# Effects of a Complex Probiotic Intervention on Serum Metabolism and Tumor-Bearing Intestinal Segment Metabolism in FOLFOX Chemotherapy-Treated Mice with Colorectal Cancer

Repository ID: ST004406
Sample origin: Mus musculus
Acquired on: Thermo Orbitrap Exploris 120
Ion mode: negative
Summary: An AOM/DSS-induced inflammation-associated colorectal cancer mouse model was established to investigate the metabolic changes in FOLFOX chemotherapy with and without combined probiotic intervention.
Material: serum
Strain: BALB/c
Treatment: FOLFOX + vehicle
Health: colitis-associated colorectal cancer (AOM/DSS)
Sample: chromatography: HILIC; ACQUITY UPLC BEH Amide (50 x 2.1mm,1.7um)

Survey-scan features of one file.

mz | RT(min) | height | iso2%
319.046 | 0.20 | 6.6e6 | -
489.277 | 0.20 | 3.7e6 | -
98.949 | 0.20 | 3.5e6 | -
931.611 | 0.22 | 3.9e7 | 26
117.020 | 0.22 | 3.8e7 | -
265.147 | 0.22 | 2.3e7 | -
477.302 | 0.22 | 1.7e7 | -
493.333 | 0.22 | 1.5e7 | -
293.178 | 0.22 | 1.0e7 | -
349.001 | 0.22 | 9.7e6 | -
187.006 | 0.22 | 8.8e6 | -
953.593 | 0.22 | 5.1e6 | -
563.279 | 0.22 | 3.6e6 | -
337.204 | 0.22 | 3.6e6 | -
188.985 | 0.22 | 2.6e6 | -
465.303 | 0.23 | 1.6e9 | 3
172.991 | 0.23 | 1.6e8 | 4
479.318 | 0.23 | 2.9e7 | -
505.333 | 0.23 | 1.1e7 | -
463.287 | 0.23 | 9.2e6 | -
245.048 | 0.23 | 8.2e6 | -
333.006 | 0.23 | 8.1e6 | -
321.042 | 0.23 | 7.8e6 | -
547.305 | 0.23 | 7.4e6 | -
485.280 | 0.23 | 6.6e6 | -
309.173 | 0.23 | 5.4e6 | -
491.318 | 0.23 | 5.2e6 | -
353.199 | 0.23 | 4.4e6 | -
363.016 | 0.23 | 3.7e6 | -
507.349 | 0.23 | 3.2e6 | -
93.034 | 0.23 | 3.1e6 | -
549.285 | 0.23 | 2.8e6 | -
203.001 | 0.23 | 2.4e6 | -
311.167 | 0.24 | 1.2e8 | 4
325.183 | 0.24 | 1.1e8 | -
339.198 | 0.24 | 8.7e7 | -
187.041 | 0.24 | 4.6e7 | -
297.151 | 0.24 | 3.7e7 | -
186.045 | 0.24 | 1.2e7 | -
481.297 | 0.24 | 5.0e6 | -
212.001 | 0.25 | 4.8e8 | 4
223.027 | 0.25 | 3.0e7 | -
239.058 | 0.25 | 2.6e7 | -
303.051 | 0.25 | 2.3e7 | -
313.077 | 0.25 | 1.7e7 | -
165.040 | 0.25 | 1.7e7 | -
297.046 | 0.25 | 6.7e6 | -
302.055 | 0.25 | 5.9e6 | -
126.904 | 0.25 | 4.2e6 | -
224.026 | 0.25 | 4.1e6 | -
1008.737 | 0.25 | 3.0e6 | -
240.057 | 0.25 | 2.9e6 | -
225.024 | 0.25 | 2.7e6 | -
188.001 | 0.25 | 2.6e6 | -
79.957 | 0.25 | 2.4e6 | -
497.328 | 0.25 | 2.2e6 | -
677.533 | 0.26 | 2.8e7 | -
699.517 | 0.26 | 2.6e7 | -
205.159 | 0.26 | 2.6e7 | -
701.532 | 0.26 | 2.1e7 | -
679.548 | 0.26 | 2.0e7 | -
675.517 | 0.26 | 1.8e7 | -
627.517 | 0.26 | 1.2e7 | -
651.518 | 0.26 | 1.2e7 | -
723.517 | 0.26 | 1.0e7 | -
1010.753 | 0.26 | 9.9e6 | -
425.162 | 0.26 | 9.8e6 | -
725.532 | 0.26 | 9.7e6 | -
653.533 | 0.26 | 9.7e6 | -
984.737 | 0.26 | 8.8e6 | -
986.752 | 0.26 | 8.8e6 | -
146.965 | 0.26 | 8.2e6 | -
141.016 | 0.26 | 8.1e6 | -
1012.766 | 0.26 | 7.9e6 | -
112.985 | 0.26 | 7.2e6 | -
655.548 | 0.26 | 6.6e6 | -
217.016 | 0.26 | 6.2e6 | -
703.548 | 0.26 | 6.1e6 | -
602.446 | 0.26 | 6.0e6 | -
588.464 | 0.26 | 5.4e6 | -
960.738 | 0.26 | 4.8e6 | -
119.975 | 0.26 | 3.8e6 | -
697.501 | 0.26 | 3.1e6 | -
796.629 | 0.26 | 3.0e6 | -
233.011 | 0.26 | 2.7e6 | -
1036.768 | 0.26 | 2.5e6 | -
1038.783 | 0.26 | 2.4e6 | -
413.196 | 0.27 | 1.7e7 | -
599.498 | 0.27 | 1.6e7 | -
653.299 | 0.27 | 9.2e6 | -
211.133 | 0.27 | 6.0e6 | -
309.221 | 0.27 | 4.7e6 | -
305.067 | 0.27 | 2.2e6 | -
616.459 | 0.27 | 2.1e6 | -
473.216 | 0.28 | 1.1e8 | -
239.128 | 0.28 | 3.7e7 | -
195.138 | 0.28 | 3.1e7 | -
283.108 | 0.28 | 2.6e6 | -
331.263 | 0.30 | 4.3e7 | -
367.356 | 0.30 | 2.0e7 | -
311.294 | 0.30 | 1.5e7 | -
213.185 | 0.30 | 2.1e6 | -
281.247 | 0.31 | 1.6e9 | 2
327.231 | 0.31 | 8.4e8 | 2
303.231 | 0.31 | 3.8e8 | 2
561.486 | 0.31 | 7.1e7 | -
563.502 | 0.31 | 6.9e7 | -
537.487 | 0.31 | 4.6e7 | -
309.278 | 0.31 | 4.5e7 | -
329.247 | 0.31 | 4.1e7 | -
535.471 | 0.31 | 4.1e7 | -
305.247 | 0.31 | 3.9e7 | 5
559.471 | 0.31 | 3.4e7 | -
565.518 | 0.31 | 3.0e7 | -
511.471 | 0.31 | 2.1e7 | -
539.502 | 0.31 | 1.9e7 | -
301.216 | 0.31 | 1.7e7 | -
307.263 | 0.31 | 1.5e7 | -
750.540 | 0.31 | 1.3e7 | -
285.270 | 0.31 | 1.3e7 | -
225.185 | 0.31 | 1.2e7 | -
279.248 | 0.31 | 9.9e6 | -
747.513 | 0.31 | 9.1e6 | -
631.469 | 0.31 | 9.0e6 | -
583.470 | 0.31 | 8.4e6 | -
295.262 | 0.31 | 8.2e6 | -
325.216 | 0.31 | 6.2e6 | -
567.532 | 0.31 | 5.8e6 | -
776.554 | 0.31 | 5.6e6 | -
557.454 | 0.31 | 5.5e6 | -
587.502 | 0.31 | 4.7e6 | -
533.455 | 0.31 | 4.6e6 | -
509.455 | 0.31 | 4.6e6 | -
589.517 | 0.31 | 3.8e6 | -
778.571 | 0.31 | 3.7e6 | -
1060.790 | 0.31 | 3.3e6 | -
588.506 | 0.31 | 3.2e6 | -
199.169 | 0.31 | 2.9e6 | -
534.458 | 0.31 | 2.9e6 | -
237.148 | 0.31 | 2.8e6 | -
70.312 | 0.31 | 2.5e6 | -
802.570 | 0.31 | 2.2e6 | -
816.572 | 0.32 | 5.7e7 | -
864.572 | 0.32 | 3.4e7 | 22
844.603 | 0.32 | 3.3e7 | 25
818.587 | 0.32 | 2.6e7 | -
840.572 | 0.32 | 1.7e7 | -
868.605 | 0.32 | 1.4e7 | 23
892.603 | 0.32 | 1.2e7 | 19
842.587 | 0.32 | 6.9e6 | -
819.547 | 0.33 | 2.3e7 | -
821.560 | 0.33 | 1.6e7 | -
867.545 | 0.33 | 1.0e7 | -
895.576 | 0.33 | 6.4e6 | -
843.545 | 0.33 | 5.2e6 | -
845.559 | 0.33 | 2.9e6 | -
129.055 | 0.34 | 2.7e7 | -
847.577 | 0.34 | 2.0e7 | -
249.006 | 0.34 | 9.3e6 | -
871.578 | 0.34 | 7.3e6 | -
761.578 | 0.34 | 2.2e6 | -
1040.819 | 0.35 | 5.3e6 | -
1038.803 | 0.35 | 4.8e6 | -
1066.835 | 0.35 | 4.6e6 | -
1064.820 | 0.35 | 3.8e6 | -
1036.790 | 0.35 | 3.2e6 | -
1088.819 | 0.35 | 2.8e6 | -
1090.834 | 0.35 | 2.3e6 | -
1062.803 | 0.35 | 2.3e6 | -
254.980 | 0.36 | 4.4e7 | -
429.193 | 0.36 | 1.3e7 | -
335.077 | 0.36 | 8.8e6 | -
377.235 | 0.36 | 8.0e6 | -
375.219 | 0.36 | 5.7e6 | -
1084.790 | 0.36 | 3.3e6 | 99
334.081 | 0.36 | 2.9e6 | -
283.263 | 0.37 | 5.5e8 | -
563.502 | 0.37 | 4.6e7 | -
565.518 | 0.37 | 2.0e7 | -
631.469 | 0.37 | 1.2e7 | 26
281.268 | 0.37 | 8.8e6 | -
330.251 | 0.37 | 8.3e6 | -
609.485 | 0.37 | 7.7e6 | -
583.470 | 0.37 | 7.3e6 | -
585.485 | 0.37 | 6.6e6 | -
587.500 | 0.37 | 3.7e6 | -
673.444 | 0.37 | 3.1e6 | -
611.501 | 0.37 | 2.9e6 | -
589.517 | 0.37 | 2.1e6 | -
591.533 | 0.37 | 2.0e6 | -
279.232 | 0.38 | 1.3e9 | 4
327.232 | 0.38 | 8.0e8 | 2
277.216 | 0.38 | 6.7e7 | 13
561.486 | 0.38 | 5.0e7 | -
655.470 | 0.38 | 3.8e7 | -
535.471 | 0.38 | 3.7e7 | -
559.471 | 0.38 | 3.6e7 | -
537.487 | 0.38 | 3.3e7 | -
427.178 | 0.38 | 3.3e7 | -
269.247 | 0.38 | 2.7e7 | -
344.152 | 0.38 | 2.0e7 | -
263.022 | 0.38 | 1.8e7 | -
301.216 | 0.38 | 1.7e7 | -
539.502 | 0.38 | 1.7e7 | -
607.471 | 0.38 | 1.2e7 | -
267.231 | 0.38 | 7.7e6 | -
325.216 | 0.38 | 7.2e6 | -
677.452 | 0.38 | 4.7e6 | -
567.533 | 0.38 | 4.4e6 | -
182.045 | 0.38 | 3.9e6 | -
557.454 | 0.38 | 3.8e6 | -
629.451 | 0.38 | 3.3e6 | -
255.232 | 0.39 | 1.8e9 | 1
253.216 | 0.39 | 1.5e8 | 8
227.200 | 0.39 | 9.1e7 | -
511.471 | 0.39 | 4.2e7 | -
225.185 | 0.39 | 2.8e7 | -
241.216 | 0.39 | 1.6e7 | -
251.201 | 0.39 | 1.6e7 | -
249.185 | 0.39 | 1.4e7 | -
516.258 | 0.39 | 1.3e7 | -
351.219 | 0.39 | 9.7e6 | -
509.455 | 0.39 | 7.7e6 | -
533.455 | 0.39 | 6.3e6 | -
188.019 | 0.39 | 5.7e6 | -
470.275 | 0.39 | 5.5e6 | -
771.514 | 0.39 | 4.0e6 | -
213.185 | 0.39 | 3.2e6 | -
403.268 | 0.39 | 2.4e6 | -
275.201 | 0.39 | 2.3e6 | -
343.226 | 0.41 | 8.4e7 | -
317.211 | 0.41 | 4.3e7 | -
199.169 | 0.41 | 3.0e7 | -
223.169 | 0.41 | 2.4e7 | -
197.154 | 0.41 | 1.6e7 | -
762.503 | 0.41 | 8.5e6 | -
764.551 | 0.41 | 7.5e6 | -
127.998 | 0.41 | 6.3e6 | -
773.529 | 0.41 | 6.0e6 | -
251.014 | 0.41 | 4.5e6 | -
115.039 | 0.41 | 3.0e6 | -
319.226 | 0.42 | 6.7e8 | -
883.529 | 0.42 | 3.7e7 | 17
295.226 | 0.42 | 2.9e7 | -
297.242 | 0.42 | 1.9e7 | -
321.242 | 0.42 | 1.9e7 | -
747.514 | 0.42 | 8.9e6 | -
195.138 | 0.42 | 6.6e6 | -
309.169 | 0.42 | 6.4e6 | -
299.258 | 0.42 | 6.1e6 | -
205.034 | 0.42 | 4.8e6 | -
745.499 | 0.42 | 4.6e6 | -
855.498 | 0.42 | 3.3e6 | -
859.528 | 0.42 | 2.2e6 | -
129.055 | 0.43 | 5.8e8 | 1
157.122 | 0.43 | 6.3e7 | -
269.211 | 0.43 | 1.4e7 | -
267.195 | 0.43 | 1.3e7 | -
221.153 | 0.43 | 9.2e6 | -
335.221 | 0.43 | 7.4e6 | -
293.211 | 0.43 | 7.0e6 | -
169.122 | 0.43 | 6.4e6 | -
423.237 | 0.43 | 3.0e6 | -
335.096 | 0.43 | 2.1e6 | -
241.180 | 0.44 | 8.8e7 | -
239.164 | 0.44 | 7.0e7 | -
158.201 | 0.44 | 9.4e6 | -
841.539 | 0.44 | 7.1e6 | -
143.107 | 0.44 | 7.0e6 | -
839.527 | 0.44 | 6.1e6 | -
185.117 | 0.44 | 2.2e6 | -
431.209 | 0.45 | 4.4e7 | 2
78.918 | 0.45 | 2.2e7 | -
815.527 | 0.45 | 6.9e6 | -
793.542 | 0.45 | 6.7e6 | -
791.528 | 0.45 | 5.0e6 | -
243.195 | 0.45 | 4.4e6 | -
447.132 | 0.45 | 4.0e6 | -
795.557 | 0.45 | 4.0e6 | -
971.656 | 0.45 | 3.9e6 | -
196.027 | 0.45 | 3.1e6 | -
767.528 | 0.46 | 4.1e6 | -
769.542 | 0.46 | 3.1e6 | -
80.916 | 0.47 | 1.2e8 | -
78.918 | 0.47 | 1.1e8 | -
213.148 | 0.47 | 1.4e7 | -
202.050 | 0.47 | 6.7e6 | -
313.237 | 0.47 | 3.8e6 | -
838.479 | 0.47 | 2.4e6 | -
297.133 | 0.47 | 2.3e6 | -
864.509 | 0.47 | 2.2e6 | 109
115.039 | 0.48 | 1.3e8 | 1
215.164 | 0.48 | 6.0e6 | -
129.091 | 0.48 | 2.1e6 | -
761.578 | 0.49 | 5.8e6 | -
423.237 | 0.50 | 4.6e6 | -
125.035 | 0.50 | 2.7e6 | -
359.185 | 0.52 | 4.9e6 | -
141.016 | 0.53 | 3.0e6 | -
876.608 | 0.54 | 5.6e6 | -
115.076 | 0.54 | 3.8e6 | -
904.641 | 0.54 | 2.3e6 | -
151.050 | 0.54 | 2.2e6 | -
149.060 | 0.55 | 1.0e7 | -
183.065 | 0.55 | 6.1e6 | -
187.133 | 0.55 | 6.0e6 | -
895.578 | 0.55 | 5.2e6 | 21
848.577 | 0.55 | 4.1e6 | -
852.609 | 0.55 | 3.0e6 | -
892.603 | 0.56 | 1.6e8 | 18
868.603 | 0.56 | 1.0e8 | 18
802.571 | 0.56 | 3.5e7 | -
890.587 | 0.56 | 1.4e7 | -
878.585 | 0.56 | 4.4e6 | 23
800.555 | 0.56 | 4.3e6 | -
96.512 | 0.56 | 4.3e6 | -
828.587 | 0.56 | 4.1e6 | -
99.290 | 0.56 | 3.6e6 | -
824.576 | 0.56 | 3.4e6 | -
871.576 | 0.56 | 3.3e6 | 23
248.079 | 0.56 | 2.4e6 | -
96.623 | 0.56 | 2.2e6 | -
832.618 | 0.56 | 2.0e6 | 26
864.572 | 0.57 | 1.9e8 | 18
774.540 | 0.57 | 1.3e8 | 29
111.019 | 0.57 | 4.4e7 | -
778.571 | 0.57 | 3.6e7 | -
772.525 | 0.57 | 2.1e7 | -
804.585 | 0.57 | 1.8e7 | 28
96.064 | 0.57 | 8.4e6 | -
353.231 | 0.57 | 6.0e6 | -
86.060 | 0.57 | 5.7e6 | -
867.546 | 0.57 | 4.8e6 | -
96.175 | 0.57 | 4.3e6 | -
770.508 | 0.57 | 2.8e6 | -
86.172 | 0.57 | 2.7e6 | -
854.583 | 0.57 | 2.4e6 | -
746.509 | 0.58 | 1.1e8 | -
750.540 | 0.58 | 9.0e7 | 23
840.572 | 0.58 | 8.4e7 | -
82.946 | 0.58 | 5.1e6 | -
760.525 | 0.58 | 4.3e6 | -
83.394 | 0.58 | 3.9e6 | -
93.397 | 0.58 | 3.4e6 | -
736.525 | 0.58 | 2.9e6 | -
83.057 | 0.58 | 2.3e6 | -
844.603 | 0.59 | 1.3e8 | 20
722.509 | 0.59 | 6.0e7 | 18
93.845 | 0.59 | 5.4e6 | -
90.730 | 0.59 | 4.3e6 | -
847.579 | 0.59 | 2.9e6 | -
93.957 | 0.59 | 2.7e6 | -
80.279 | 0.59 | 2.6e6 | -
790.534 | 0.60 | 2.1e7 | 15
241.082 | 0.60 | 5.5e6 | -
830.588 | 0.60 | 4.7e6 | -
788.518 | 0.60 | 4.1e6 | -
765.521 | 0.60 | 3.3e6 | -
832.602 | 0.60 | 2.5e6 | -
301.103 | 0.60 | 2.0e6 | -
816.573 | 0.62 | 2.9e8 | -
818.587 | 0.62 | 1.3e8 | 11
90.842 | 0.62 | 6.3e6 | -
90.954 | 0.62 | 4.0e6 | -
821.560 | 0.62 | 3.8e6 | -
814.557 | 0.62 | 2.8e6 | -
819.549 | 0.63 | 7.8e6 | -
113.024 | 0.63 | 6.1e6 | -
501.298 | 0.63 | 4.3e6 | -
762.504 | 0.64 | 4.8e7 | 22
766.535 | 0.64 | 3.5e7 | 16
726.541 | 0.64 | 2.3e7 | -
738.504 | 0.64 | 2.3e7 | -
698.510 | 0.64 | 1.5e7 | -
101.024 | 0.64 | 8.1e6 | -
742.536 | 0.65 | 4.1e7 | 20
714.505 | 0.65 | 2.7e7 | -
728.556 | 0.65 | 2.4e7 | 29
700.525 | 0.65 | 1.7e7 | 27
279.232 | 0.65 | 1.3e7 | -
740.519 | 0.65 | 1.3e7 | -
716.519 | 0.65 | 1.0e7 | 7
756.587 | 0.65 | 8.5e6 | 26
754.570 | 0.65 | 6.9e6 | -
171.102 | 0.65 | 6.8e6 | -
117.070 | 0.65 | 6.7e6 | -
165.055 | 0.65 | 5.6e6 | -
329.174 | 0.65 | 5.6e6 | -
883.530 | 0.65 | 4.8e6 | 25
899.563 | 0.65 | 3.8e6 | -
331.190 | 0.65 | 3.5e6 | -
782.598 | 0.65 | 2.6e6 | -
808.618 | 0.65 | 2.1e6 | 24
327.231 | 0.65 | 2.1e6 | -
255.232 | 0.66 | 2.6e7 | 2
281.247 | 0.66 | 1.7e7 | -
792.573 | 0.66 | 1.4e7 | 14
283.263 | 0.66 | 1.2e7 | -
89.024 | 0.66 | 6.5e6 | -
131.034 | 0.66 | 4.0e6 | -
